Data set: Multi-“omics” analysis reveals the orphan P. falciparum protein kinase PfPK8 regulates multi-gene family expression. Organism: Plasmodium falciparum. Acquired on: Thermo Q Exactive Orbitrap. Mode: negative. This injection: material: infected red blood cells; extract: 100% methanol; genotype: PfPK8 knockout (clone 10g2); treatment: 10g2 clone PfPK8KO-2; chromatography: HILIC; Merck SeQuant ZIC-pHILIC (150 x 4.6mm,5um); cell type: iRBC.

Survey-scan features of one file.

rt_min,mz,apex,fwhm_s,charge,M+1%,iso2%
14.67,326.026,3.0e5,8,1,7,-
14.67,149.046,1.7e5,16,-,-,-
14.67,309.083,1.4e5,10,-,-,-
14.67,478.091,1.4e5,8,-,-,-
14.67,334.076,9.7e4,9,-,-,-
14.67,87.008,9.6e4,22,-,-,-
14.67,259.057,9.4e4,9,-,-,-
14.67,307.054,8.1e4,10,-,-,-
14.67,628.056,8.0e4,7,-,-,-
14.67,439.087,7.8e4,7,-,-,-
14.67,85.029,7.5e4,17,-,-,-
14.67,248.983,7.3e4,7,-,-,-
14.67,365.002,6.2e4,5,-,-,-
14.67,373.128,6.0e4,8,-,-,-
14.67,393.069,5.8e4,4,-,-,-
14.67,342.000,5.7e4,5,-,-,-
14.67,442.071,5.3e4,6,-,-,-
14.67,90.028,5.2e4,11,-,-,-
14.67,518.273,5.2e4,10,-,-,-
14.67,321.087,5.1e4,9,-,-,-
14.69,343.020,3.6e5,7,-,-,-
14.69,326.076,1.7e5,9,-,-,-
14.69,303.023,1.5e5,7,-,-,-
14.69,208.078,1.4e5,12,-,-,-
14.69,623.343,9.5e4,10,1,29,-
14.69,600.229,8.4e4,5,-,-,-
14.69,360.122,8.2e4,9,-,-,-
14.69,95.014,7.8e4,10,-,-,-
14.69,849.512,7.1e4,6,1,36,-
14.69,283.105,6.5e4,7,-,-,-
14.69,169.986,5.1e4,11,-,-,-
14.69,213.186,5.0e4,5,-,-,-
14.70,428.215,4.1e5,12,1,18,-
14.70,496.241,2.2e5,14,1,28,-
14.70,526.086,6.5e4,6,-,-,-
14.70,509.091,5.7e4,4,-,-,-
14.72,487.110,3.2e5,8,-,-,-
14.72,133.028,2.4e5,14,-,-,-
14.72,392.565,1.0e5,7,-,-,-
14.72,495.042,1.0e5,8,-,-,-
